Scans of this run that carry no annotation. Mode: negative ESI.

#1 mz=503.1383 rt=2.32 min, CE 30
- big peaks, over 33%: 179.0335

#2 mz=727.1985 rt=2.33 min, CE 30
- big peaks, over 33%: 199.0270

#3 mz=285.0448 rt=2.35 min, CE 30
- big peaks, over 33%: 119.0491

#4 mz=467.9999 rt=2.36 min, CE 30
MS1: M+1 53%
- big peaks, over 33%: 233.9635

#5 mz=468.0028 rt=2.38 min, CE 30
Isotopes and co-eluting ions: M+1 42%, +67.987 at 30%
- big peaks, over 33%: 207.0516, 234.9711, 267.9677

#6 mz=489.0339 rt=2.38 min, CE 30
- big peaks, over 33%: 207.0511

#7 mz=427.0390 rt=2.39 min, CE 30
- big peaks, over 33%: 201.0156, 391.0670

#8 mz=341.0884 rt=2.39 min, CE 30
- big peaks, over 33%: 135.0445

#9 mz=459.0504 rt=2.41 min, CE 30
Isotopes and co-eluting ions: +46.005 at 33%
- big peaks, over 33%: 207.0530

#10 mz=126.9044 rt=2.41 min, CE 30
- big peaks, over 33%: 126.9053

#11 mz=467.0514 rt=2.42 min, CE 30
- big peaks, over 33%: 207.0514

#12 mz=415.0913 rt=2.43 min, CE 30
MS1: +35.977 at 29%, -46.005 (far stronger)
- big peaks, over 33%: 207.0514

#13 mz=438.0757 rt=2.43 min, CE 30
- big peaks, over 33%: 392.0698

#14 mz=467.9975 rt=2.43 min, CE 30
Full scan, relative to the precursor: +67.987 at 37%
- big peaks, over 33%: 234.9738, 250.9631

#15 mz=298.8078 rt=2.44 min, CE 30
- big peaks, over 33%: 126.9051, 137.0243

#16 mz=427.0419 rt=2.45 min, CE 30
- big peaks, over 33%: 201.0169, 207.0521, 391.0650

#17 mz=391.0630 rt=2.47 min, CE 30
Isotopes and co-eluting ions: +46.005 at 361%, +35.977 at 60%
- big peaks, over 33%: 270.9756

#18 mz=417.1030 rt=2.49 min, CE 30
- big peaks, over 33%: 152.0106, 417.1077

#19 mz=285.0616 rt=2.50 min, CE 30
- big peaks, over 33%: 108.0207, 109.0283

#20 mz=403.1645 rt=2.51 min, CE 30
- big peaks, over 33%: 161.0977, 283.8649

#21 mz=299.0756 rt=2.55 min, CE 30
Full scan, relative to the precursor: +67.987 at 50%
- big peaks, over 33%: 126.9058, 137.0233

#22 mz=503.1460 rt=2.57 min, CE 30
- big peaks, over 33%: 179.0366, 341.0904

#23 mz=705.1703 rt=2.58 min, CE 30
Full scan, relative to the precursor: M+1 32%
- big peaks, over 33%: 513.1104

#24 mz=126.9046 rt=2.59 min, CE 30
- big peaks, over 33%: 126.9061

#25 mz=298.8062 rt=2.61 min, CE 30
- big peaks, over 33%: 126.9044

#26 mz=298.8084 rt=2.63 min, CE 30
- big peaks, over 33%: 126.9041

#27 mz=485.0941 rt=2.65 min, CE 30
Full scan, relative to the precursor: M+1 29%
- big peaks, over 33%: 152.0086, 417.1071, 439.0867
- mid-size peaks, 8 to 33%: 307.0490, 311.7520

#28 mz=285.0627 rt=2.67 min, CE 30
- big peaks, over 33%: 109.0278
- mid-size peaks, 8 to 33%: 158.3681

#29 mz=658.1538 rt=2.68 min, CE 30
- big peaks, over 33%: 163.4348, 191.0548

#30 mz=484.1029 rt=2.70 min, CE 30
- big peaks, over 33%: 167.0187

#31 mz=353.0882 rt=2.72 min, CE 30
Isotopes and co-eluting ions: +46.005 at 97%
- big peaks, over 33%: 191.0555

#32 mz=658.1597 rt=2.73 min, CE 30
- big peaks, over 33%: 191.0572, 385.0605

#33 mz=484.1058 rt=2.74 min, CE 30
- big peaks, over 33%: 167.0164

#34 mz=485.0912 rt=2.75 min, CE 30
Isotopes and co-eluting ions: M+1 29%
- big peaks, over 33%: 417.1087
- mid-size peaks, 8 to 33%: 151.9087, 307.0359

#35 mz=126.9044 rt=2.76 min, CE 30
- big peaks, over 33%: 126.9054

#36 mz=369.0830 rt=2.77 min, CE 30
- big peaks, over 33%: 207.0523

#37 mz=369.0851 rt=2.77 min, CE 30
- big peaks, over 33%: 207.0508

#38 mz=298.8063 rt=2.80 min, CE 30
- big peaks, over 33%: 126.9048

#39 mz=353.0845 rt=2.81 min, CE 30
- big peaks, over 33%: 135.0460, 191.0553

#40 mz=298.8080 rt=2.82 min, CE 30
- big peaks, over 33%: 126.9050

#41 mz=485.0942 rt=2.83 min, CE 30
- big peaks, over 33%: 167.0179, 168.0194, 417.1064
- mid-size peaks, 8 to 33%: 243.1217

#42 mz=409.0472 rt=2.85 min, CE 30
- big peaks, over 33%: 201.0174, 377.0194
- mid-size peaks, 8 to 33%: 135.0442, 179.0360

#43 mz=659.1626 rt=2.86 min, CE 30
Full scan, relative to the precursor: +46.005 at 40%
- big peaks, over 33%: 191.0557

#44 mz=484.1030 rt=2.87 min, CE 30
- big peaks, over 33%: 167.0181

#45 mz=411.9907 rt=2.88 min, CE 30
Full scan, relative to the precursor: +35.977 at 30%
- big peaks, over 33%: 324.0099

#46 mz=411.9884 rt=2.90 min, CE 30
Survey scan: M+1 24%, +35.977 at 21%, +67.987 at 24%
- big peaks, over 33%: 323.0002, 324.0097, 367.9962
- mid-size peaks, 8 to 33%: 204.9605, 324.0472

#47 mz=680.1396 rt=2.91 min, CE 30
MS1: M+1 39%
- big peaks, over 33%: 294.0674, 407.0386

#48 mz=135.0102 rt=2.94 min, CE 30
- big peaks, over 33%: 134.0363
- mid-size peaks, 8 to 33%: 135.0453

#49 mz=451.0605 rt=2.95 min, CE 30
- big peaks, over 33%: 191.0543

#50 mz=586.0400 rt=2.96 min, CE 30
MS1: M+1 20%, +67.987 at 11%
- big peaks, over 33%: 292.9777, 407.0028, 411.9910, 424.0159

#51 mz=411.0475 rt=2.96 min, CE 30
- big peaks, over 33%: 191.0566, 375.0687

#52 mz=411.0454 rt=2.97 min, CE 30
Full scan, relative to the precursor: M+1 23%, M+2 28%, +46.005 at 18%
- big peaks, over 33%: 135.0456, 161.0247, 179.0347, 191.0577, 375.0681
- mid-size peaks, 8 to 33%: 375.6967

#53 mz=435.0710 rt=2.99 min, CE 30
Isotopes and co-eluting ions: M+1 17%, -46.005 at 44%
- big peaks, over 33%: 191.0559
- small peaks, up to 8%: 191.7774

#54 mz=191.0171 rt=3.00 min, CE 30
- big peaks, over 33%: 127.0418

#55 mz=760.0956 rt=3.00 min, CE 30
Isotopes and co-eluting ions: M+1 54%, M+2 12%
- big peaks, over 33%: 553.0703, 598.0646, 760.0897
- mid-size peaks, 8 to 33%: 364.0231

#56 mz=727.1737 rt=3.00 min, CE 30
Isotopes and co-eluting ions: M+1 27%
- big peaks, over 33%: 191.0570, 353.0876

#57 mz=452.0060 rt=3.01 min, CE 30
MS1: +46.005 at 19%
- big peaks, over 33%: 191.0560, 236.0854, 362.0086, 363.0187

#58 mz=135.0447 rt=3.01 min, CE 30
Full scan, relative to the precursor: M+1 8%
- big peaks, over 33%: 134.0360, 135.0450

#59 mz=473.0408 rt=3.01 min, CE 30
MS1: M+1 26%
- big peaks, over 33%: 191.0563

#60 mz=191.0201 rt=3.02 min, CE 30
- big peaks, over 33%: 127.0406, 171.0290

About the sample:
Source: Ipomoea batatas
Acquired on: Shimadzu LCMS-9030
Study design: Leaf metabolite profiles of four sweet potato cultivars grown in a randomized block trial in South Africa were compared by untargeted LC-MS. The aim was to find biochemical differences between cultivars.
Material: leaves
Extract: 80% methanol
Strain: Atacama
Method: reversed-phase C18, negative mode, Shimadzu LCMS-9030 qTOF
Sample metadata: sample source: leaves Biological Replication
Data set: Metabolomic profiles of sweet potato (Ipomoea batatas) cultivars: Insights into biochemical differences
